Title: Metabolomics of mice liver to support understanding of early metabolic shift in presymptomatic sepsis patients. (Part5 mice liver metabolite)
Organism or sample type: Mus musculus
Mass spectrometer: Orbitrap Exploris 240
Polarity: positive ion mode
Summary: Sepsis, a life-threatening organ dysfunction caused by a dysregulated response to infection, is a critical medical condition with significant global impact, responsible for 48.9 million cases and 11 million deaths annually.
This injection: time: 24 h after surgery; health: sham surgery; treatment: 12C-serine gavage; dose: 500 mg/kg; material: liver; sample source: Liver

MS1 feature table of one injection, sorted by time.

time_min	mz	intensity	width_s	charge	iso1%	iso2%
9.28	835.744	3.6e5	9	-	-	-
9.28	385.293	3.4e5	3	-	-	-
9.28	746.246	2.3e5	7	-	-	-
9.28	81.070	2.0e5	4	-	-	-
9.29	788.094	1.4e6	9	-	-	-
9.29	787.872	1.4e6	9	-	-	-
9.29	268.227	8.9e5	4	-	-	-
9.29	191.179	8.7e5	5	-	-	-
9.29	709.435	7.7e5	4	-	-	-
9.29	710.485	4.9e5	12	-	-	-
9.29	676.557	3.5e5	4	-	-	-
9.29	742.823	3.5e5	9	-	-	-
9.29	233.190	3.4e5	3	-	-	-
9.30	945.577	4.3e5	8	-	-	-
9.30	887.790	3.7e5	10	-	-	-
9.30	784.145	3.7e5	4	-	-	-
9.30	747.877	3.3e5	7	-	-	-
9.30	945.176	3.3e5	7	-	-	-
9.30	749.613	1.9e5	10	-	-	-
9.31	373.306	6.4e5	3	-	-	-
9.32	709.485	7.9e5	10	-	-	-
9.32	742.771	4.2e5	5	-	-	-
9.32	791.145	2.1e5	3	-	-	-
9.34	945.242	3.0e5	14	-	-	-
9.34	116.107	1.3e5	5	-	-	-
9.35	429.319	5.6e5	4	-	-	-
9.35	531.258	5.6e5	4	-	-	-
9.35	833.978	3.0e5	9	-	-	-
9.35	790.427	2.1e5	5	-	-	-
9.35	203.081	1.3e5	10	-	-	-
9.35	115.039	1.3e5	17	-	-	-
9.37	387.274	5.7e5	8	-	-	-
9.37	709.636	1.4e5	5	-	-	-
9.38	542.324	5.3e5	4	-	-	-
9.38	227.201	1.3e5	5	-	-	-
9.40	342.309	5.4e5	10	-	-	-
9.40	361.322	2.6e5	10	-	-	-
9.40	253.216	1.7e5	5	-	-	-
9.40	285.242	1.3e5	5	-	-	-
9.41	739.606	3.5e5	8	1	55	-
